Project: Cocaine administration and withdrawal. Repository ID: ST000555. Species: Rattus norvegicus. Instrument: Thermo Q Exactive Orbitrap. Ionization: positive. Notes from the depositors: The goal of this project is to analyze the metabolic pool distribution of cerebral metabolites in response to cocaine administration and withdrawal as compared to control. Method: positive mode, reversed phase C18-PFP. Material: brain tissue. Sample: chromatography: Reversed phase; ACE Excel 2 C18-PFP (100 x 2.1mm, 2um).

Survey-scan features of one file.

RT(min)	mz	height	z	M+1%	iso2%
3.12	766.1	5.7e4	-	-	-
3.12	852.2	5.4e4	-	-	-
3.12	853.0	5.3e4	-	-	-
3.12	275.2	4.9e4	-	-	-
3.12	804.3	4.4e4	-	-	-
3.13	976.6	1.1e5	-	-	-
3.13	658.7	9.0e4	1	58	-
3.13	621.6	6.9e4	-	-	-
3.13	877.5	6.7e4	-	-	-
3.13	737.0	5.9e4	-	-	-
3.13	644.6	5.7e4	-	-	-
3.13	777.2	5.6e4	-	-	-
3.13	802.6	5.3e4	-	-	-
3.13	749.9	5.2e4	-	-	-
3.13	835.0	4.7e4	-	-	-
3.13	827.1	4.5e4	-	-	-
3.13	646.0	4.4e4	-	-	-
3.13	832.5	3.5e4	-	-	-
3.13	711.5	3.4e4	-	-	-
3.13	843.1	3.4e4	-	-	-
3.13	976.3	1.5e5	1	29	14
3.13	652.2	1.1e5	1	28	-
3.13	878.8	5.3e4	-	-	-
3.13	658.0	4.9e4	-	-	-
3.13	728.5	4.8e4	-	-	-
3.13	808.0	4.6e4	-	-	-
3.13	853.5	4.5e4	-	-	-
3.13	588.4	3.9e4	-	-	-
3.13	936.0	3.7e4	-	-	-
3.13	796.7	3.6e4	-	-	-
3.13	821.4	3.5e4	-	-	-
3.14	586.3	1.2e5	-	-	-
3.14	651.8	9.9e4	-	-	-
3.14	649.6	9.0e4	-	-	-
3.14	822.0	6.5e4	-	-	-
3.14	723.4	5.9e4	-	-	-
3.14	615.3	5.1e4	-	-	-
3.14	858.0	4.5e4	-	-	-
3.14	957.2	3.3e4	-	-	-
3.14	814.6	1.3e5	-	-	-
3.14	828.5	8.5e4	-	-	-
3.14	907.1	7.8e4	-	-	-
3.14	785.7	7.7e4	1	77	-
3.14	638.5	6.5e4	-	-	-
3.14	171.1	5.9e4	-	-	-
3.14	776.4	5.4e4	-	-	-
3.14	860.2	5.1e4	-	-	-
3.14	846.7	4.9e4	-	-	-
3.14	567.6	4.8e4	-	-	-
3.14	837.1	4.8e4	1	59	-
3.14	104.2	4.5e4	-	-	-
3.14	870.1	4.4e4	-	-	-
3.14	698.8	4.4e4	-	-	-
3.14	660.5	4.3e4	-	-	-
3.14	922.9	4.2e4	-	-	-
3.14	841.1	4.0e4	1	68	-
3.14	968.1	3.9e4	-	-	-
3.14	706.7	3.4e4	-	-	-
3.14	681.8	3.3e4	-	-	-
3.15	454.9	1.5e5	-	-	-
3.15	770.1	1.1e5	1	76	-
3.15	733.7	1.0e5	1	54	-
3.15	805.4	9.8e4	-	-	-
3.15	348.1	9.4e4	1	26	-
3.15	809.7	7.1e4	-	-	-
3.15	173.1	7.0e4	-	-	-
3.15	747.9	6.8e4	-	-	-
3.15	156.1	6.5e4	-	-	-
3.15	889.8	6.4e4	-	-	-
3.15	952.6	5.9e4	1	56	-
3.15	861.2	5.6e4	-	-	-
3.15	717.7	5.6e4	-	-	-
3.15	825.7	5.5e4	-	-	-
3.15	672.1	5.5e4	-	-	-
3.15	607.9	5.5e4	-	-	-
3.15	824.8	5.4e4	-	-	-
3.15	774.0	5.4e4	-	-	-
3.15	843.6	5.1e4	-	-	-
3.15	689.0	5.0e4	-	-	-
3.15	565.2	4.9e4	-	-	-
3.15	793.4	4.6e4	-	-	-
3.15	155.1	4.2e4	-	-	-
3.15	864.0	4.1e4	-	-	-
3.15	655.7	4.0e4	-	-	-
3.15	798.9	4.0e4	1	81	-
3.15	881.6	3.9e4	-	-	-
3.16	663.4	1.3e5	1	48	-
3.16	992.9	1.3e5	1	73	-
3.16	906.4	9.5e4	-	-	-
3.16	182.2	9.1e4	-	-	-
3.16	695.0	8.0e4	-	-	-
3.16	138.2	7.8e4	-	-	-
3.16	790.5	6.9e4	-	-	-
3.16	856.9	6.5e4	-	-	-
3.16	734.0	6.1e4	-	-	-
3.16	780.7	6.0e4	-	-	-
3.16	824.4	6.0e4	-	-	-
3.16	759.9	5.8e4	-	-	-
3.16	611.0	5.6e4	-	-	-
3.16	925.7	5.1e4	-	-	-
3.16	849.6	4.5e4	-	-	-
3.16	691.5	4.4e4	-	-	-
3.16	998.2	4.2e4	-	-	-
3.16	769.9	4.2e4	-	-	-
3.16	941.8	3.7e4	-	-	-
3.16	505.4	3.6e4	-	-	-
3.16	700.6	3.5e4	-	-	-
3.16	807.4	3.5e4	-	-	-
3.16	908.1	1.3e5	-	-	-
3.16	681.3	7.8e4	-	-	-
3.16	728.1	6.5e4	-	-	-
3.16	829.9	6.1e4	1	61	-
3.16	926.0	5.9e4	1	61	-
3.16	680.5	5.8e4	-	-	-
3.16	791.9	5.0e4	-	-	-
3.16	188.1	5.0e4	-	-	-
3.16	724.9	4.7e4	-	-	-
3.16	900.2	4.6e4	-	-	-
3.16	790.9	4.5e4	-	-	-
3.16	304.2	4.2e4	-	-	-
3.16	874.5	3.8e4	-	-	-
3.16	922.3	3.8e4	-	-	-
3.17	749.7	6.4e4	-	-	-
3.17	900.5	5.3e4	-	-	-
3.17	502.3	5.0e4	-	-	-
3.17	661.6	4.9e4	-	-	-
3.17	781.4	4.3e4	-	-	-
3.17	213.1	4.0e4	-	-	-
3.17	765.7	3.7e4	-	-	-
3.17	910.5	3.6e4	-	-	-
3.17	780.3	3.5e4	-	-	-
3.18	715.7	1.3e5	-	-	-
3.18	293.2	9.2e4	1	28	19
3.18	605.9	7.9e4	-	-	-
3.18	664.3	6.7e4	-	-	-
3.18	718.2	5.7e4	-	-	-
3.18	511.8	5.6e4	-	-	-
3.18	561.6	5.2e4	-	-	-
3.18	762.3	4.8e4	-	-	-
3.18	973.5	4.5e4	-	-	-
3.18	768.2	4.4e4	-	-	-
3.18	890.7	4.3e4	-	-	-
3.18	970.7	4.0e4	-	-	-
3.18	935.3	3.7e4	-	-	-
3.18	911.4	3.6e4	-	-	-
3.18	577.2	3.3e4	-	-	-
3.19	705.4	6.7e4	-	-	-
3.19	748.7	6.2e4	-	-	-
3.19	755.0	5.8e4	-	-	-
3.19	277.2	4.6e4	-	-	-
3.19	722.9	3.8e4	-	-	-
3.19	676.9	3.6e4	-	-	-
3.19	769.3	3.6e4	-	-	-
3.19	960.2	1.4e5	1	35	-
3.19	981.6	6.2e4	-	-	-
3.19	876.8	5.2e4	-	-	-
3.19	216.3	5.0e4	-	-	-
3.19	845.5	4.2e4	-	-	-
3.19	172.2	4.1e4	-	-	-
3.19	583.8	4.0e4	-	-	-
3.19	540.1	3.9e4	-	-	-
3.19	979.8	3.3e4	-	-	-
3.20	901.5	1.5e5	-	-	-
3.20	249.3	6.5e4	-	-	-
3.20	187.0	6.1e4	-	-	-
3.20	826.6	5.3e4	-	-	-
3.20	961.8	3.8e4	1	62	-
3.20	967.2	3.6e4	-	-	-
3.20	228.1	3.5e4	-	-	-
3.21	319.3	9.9e4	1	27	-
3.21	914.6	4.8e4	-	-	-
3.21	645.1	4.8e4	1	59	-
3.21	937.5	4.8e4	-	-	-
3.21	359.3	4.7e4	-	-	-
3.21	503.2	4.1e4	-	-	-
3.21	746.4	3.7e4	-	-	-
3.21	721.2	1.0e5	-	-	-
3.21	839.2	8.9e4	1	81	-
3.21	263.3	7.8e4	1	23	-
3.21	907.6	4.6e4	-	-	-
3.22	583.3	9.7e4	-	-	-
3.22	792.7	9.0e4	-	-	-
3.22	723.5	7.7e4	1	63	-
3.22	912.3	5.6e4	1	85	-
3.22	95.5	5.1e4	-	-	-
3.22	734.2	5.0e4	1	69	-
3.22	726.0	4.9e4	-	-	-
3.22	707.7	3.5e4	-	-	-
3.22	947.8	3.4e4	-	-	-
3.23	915.0	7.8e4	1	71	-
3.23	587.9	7.5e4	-	-	-
3.23	947.3	5.1e4	1	70	-
3.23	903.5	4.9e4	-	-	-
3.23	959.0	4.8e4	-	-	-
3.23	917.1	4.7e4	-	-	-
3.23	232.1	4.5e4	-	-	-
3.23	713.1	4.3e4	-	-	-
3.23	362.2	4.0e4	-	-	-
3.23	991.5	3.9e4	-	-	-
3.23	779.7	3.9e4	-	-	-
3.23	833.3	3.9e4	-	-	-
3.23	931.9	3.8e4	-	-	-
3.23	955.5	3.7e4	-	-	-
3.23	697.4	3.5e4	-	-	-
3.23	708.5	3.4e4	-	-	-
3.23	747.2	3.3e4	-	-	-
3.23	159.1	1.2e5	-	-	-
3.23	764.7	9.0e4	-	-	-
3.23	698.0	6.6e4	-	-	-
3.23	174.2	5.0e4	-	-	-
3.23	775.5	4.4e4	-	-	-
3.23	794.8	4.2e4	-	-	-
3.23	858.1	4.0e4	-	-	-
3.23	635.0	3.9e4	-	-	-
3.23	917.5	3.8e4	-	-	-
3.23	612.3	3.8e4	-	-	-
3.23	241.2	3.4e4	-	-	-
3.24	762.3	1.1e5	-	-	-
3.24	940.7	1.1e5	1	57	-
3.24	809.0	8.1e4	-	-	-
3.24	712.4	4.1e4	-	-	-
3.24	582.1	4.0e4	-	-	-
3.24	817.0	3.9e4	1	64	-
3.24	710.0	3.4e4	-	-	-
3.25	897.7	9.1e4	-	-	-
3.25	582.7	5.6e4	-	-	-
3.25	771.4	5.0e4	-	-	-
3.25	788.8	4.5e4	-	-	-
3.25	704.1	3.8e4	-	-	-
3.25	496.2	3.7e4	-	-	-
3.25	706.4	1.0e5	1	39	-
3.25	911.9	9.6e4	1	48	-
3.25	729.4	7.4e4	-	-	-
3.25	672.2	6.0e4	-	-	-
3.25	809.7	5.4e4	-	-	-
3.25	841.6	4.4e4	-	-	-
3.25	495.3	4.3e4	-	-	-
3.25	250.2	3.7e4	-	-	-
3.25	603.8	3.6e4	-	-	-
3.25	604.7	3.6e4	-	-	-
3.25	643.6	3.5e4	-	-	-
3.25	905.7	3.3e4	-	-	-
3.26	714.2	1.2e5	-	-	-
3.26	911.6	6.5e4	1	71	-
3.26	723.1	5.1e4	-	-	-
3.26	796.7	4.7e4	-	-	-
3.26	928.5	4.4e4	-	-	-
3.26	766.2	4.2e4	-	-	-
3.26	648.6	4.0e4	-	-	-
3.26	668.8	4.0e4	-	-	-
3.27	994.2	8.3e4	1	48	30
3.27	893.4	6.7e4	-	-	-
3.27	315.2	5.5e4	-	-	-
3.27	793.0	4.1e4	-	-	-
3.27	607.2	4.1e4	-	-	-
3.27	608.2	3.7e4	-	-	-
3.27	206.2	3.3e4	-	-	-
3.27	892.0	3.3e4	-	-	-
3.27	223.2	4.2e4	-	-	-
3.27	806.6	3.6e4	-	-	-
3.27	746.6	3.6e4	1	57	-
3.27	664.4	3.3e4	-	-	-
3.28	860.5	1.4e5	1	52	22
3.28	688.9	8.2e4	-	-	-
3.28	638.5	5.1e4	1	65	-
3.28	654.8	4.0e4	-	-	-
3.28	802.3	3.3e4	-	-	-
3.29	903.0	9.4e4	-	-	-
3.29	641.5	7.2e4	-	-	-
3.29	195.1	7.0e4	-	-	-
3.29	682.6	3.8e4	-	-	-
3.29	926.6	3.5e4	-	-	-
3.29	665.6	3.5e4	-	-	-
3.29	666.8	1.3e5	-	-	-
3.29	194.1	6.4e4	-	-	-
3.29	904.4	5.4e4	1	48	-
3.29	752.2	5.2e4	-	-	-
3.29	177.0	5.1e4	-	-	-
3.30	764.3	5.9e4	1	50	-
3.30	213.0	4.7e4	-	-	-
3.30	814.4	4.4e4	-	-	-
3.30	247.3	4.2e4	-	-	-
3.30	837.9	3.5e4	-	-	-
3.30	806.0	3.4e4	-	-	-
3.30	207.0	3.3e4	-	-	-
3.31	248.1	7.5e4	-	-	-
3.31	512.2	6.0e4	1	35	-
3.31	162.0	4.7e4	-	-	-
3.31	767.5	4.6e4	-	-	-
3.31	865.9	4.5e4	1	61	-
3.31	569.6	4.4e4	-	-	-
3.31	857.3	3.6e4	-	-	-
3.31	621.5	3.5e4	-	-	-
3.31	872.9	3.4e4	-	-	-
3.32	744.0	1.2e5	1	23	-
3.32	303.3	6.4e4	-	-	-
3.32	804.0	6.0e4	-	-	-
3.32	338.3	3.7e4	-	-	-
3.32	880.3	3.5e4	1	64	-
3.32	851.6	3.3e4	1	80	-
3.32	919.0	3.3e4	-	-	-
3.32	218.2	8.2e4	-	-	-
3.32	832.2	4.8e4	-	-	-
3.32	661.0	4.7e4	-	-	-
3.32	789.8	3.4e4	-	-	-
3.33	918.3	7.2e4	-	-	-
3.33	914.5	6.0e4	-	-	-
3.33	153.2	6.3e4	-	-	-
3.33	913.7	6.3e4	-	-	-
3.33	761.9	5.6e4	-	-	-
3.33	769.7	4.4e4	-	-	-
3.34	752.7	1.2e5	-	-	-
3.34	769.1	7.1e4	-	-	-
3.34	727.6	5.1e4	-	-	-
3.35	753.5	1.4e5	-	-	-
3.35	782.8	1.3e5	-	-	-
3.35	794.1	1.0e5	-	-	-
3.35	278.1	4.9e4	-	-	-
3.35	859.3	4.3e4	-	-	-
3.35	141.2	3.8e4	-	-	-
3.35	648.6	3.4e4	-	-	-
3.36	150.3	1.3e5	-	-	-
3.36	782.2	1.1e5	-	-	-
3.36	197.1	9.4e4	-	-	-
3.36	818.3	6.9e4	-	-	-
3.36	925.7	4.3e4	-	-	-
3.36	768.7	4.0e4	-	-	-
3.36	808.3	3.6e4	-	-	-
3.36	924.4	1.4e5	-	-	-
3.36	214.0	6.7e4	-	-	-
3.36	280.2	6.5e4	-	-	-
3.36	897.0	6.3e4	-	-	-
3.36	846.6	4.2e4	-	-	-
3.36	825.9	4.0e4	-	-	-
3.36	937.4	3.5e4	-	-	-
3.36	967.1	3.4e4	-	-	-
3.37	788.8	1.2e5	-	-	-
3.37	902.6	4.8e4	-	-	-
3.37	860.1	4.2e4	-	-	-
3.37	175.1	4.1e4	-	-	-
3.37	343.2	3.6e4	-	-	-
3.37	898.5	3.4e4	-	-	-
3.37	265.2	3.3e4	-	-	-
3.38	924.8	9.9e4	-	-	-
3.38	802.1	8.1e4	-	-	-
3.38	702.2	3.4e4	-	-	-
3.38	718.3	3.3e4	-	-	-
3.38	839.8	1.2e5	1	43	-
3.38	838.9	7.9e4	-	-	-
3.38	878.5	4.1e4	-	-	-
3.38	655.9	4.0e4	-	-	-
3.38	805.6	3.9e4	1	48	-
3.38	725.0	3.6e4	-	-	-
3.39	896.2	1.3e5	-	-	-
3.39	802.6	8.7e4	1	57	-
3.39	948.4	7.7e4	1	78	-
3.39	841.9	5.0e4	-	-	-
3.39	804.3	4.3e4	-	-	-
3.39	777.9	3.8e4	-	-	-
3.39	835.4	3.8e4	-	-	-
3.39	934.5	3.4e4	1	85	-
3.39	793.3	3.4e4	-	-	-
3.39	176.1	3.3e4	-	-	-
3.40	313.1	1.4e5	1	31	29
3.40	756.7	1.4e5	1	60	-
3.40	760.7	1.3e5	1	33	-
3.40	837.4	8.8e4	1	79	-
3.40	656.2	6.5e4	-	-	-
3.40	895.1	3.7e4	-	-	-
3.40	828.1	3.4e4	1	84	-
3.40	194.9	5.7e4	-	-	-
3.40	888.1	5.4e4	-	-	-
3.40	841.3	5.3e4	-	-	-
3.40	926.7	3.5e4	-	-	-
3.40	922.8	3.5e4	-	-	-
3.41	960.6	3.7e4	-	-	-
3.41	927.2	3.6e4	-	-	-
3.41	944.9	3.6e4	-	-	-
3.41	292.2	3.5e4	-	-	-
3.41	929.5	3.5e4	-	-	-
3.42	184.2	9.4e4	-	-	-
3.42	244.1	5.9e4	-	-	-
3.42	898.9	4.3e4	-	-	-
3.42	575.8	3.6e4	-	-	-
3.42	847.8	3.3e4	-	-	-
3.42	918.1	3.3e4	-	-	-
3.42	940.1	4.8e4	-	-	-
3.42	882.7	4.5e4	-	-	-
3.42	372.3	3.6e4	-	-	-
3.43	882.3	7.7e4	-	-	-
3.43	377.2	7.1e4	-	-	-
3.43	881.4	6.0e4	-	-	-
3.43	923.2	5.8e4	-	-	-
3.43	758.7	3.5e4	-	-	-
3.43	952.5	3.4e4	-	-	-
3.44	263.9	1.4e5	-	-	-
3.44	469.4	9.0e4	-	-	-
3.44	912.8	3.5e4	-	-	-
3.45	870.6	1.5e5	-	-	-
3.45	469.2	8.3e4	-	-	-
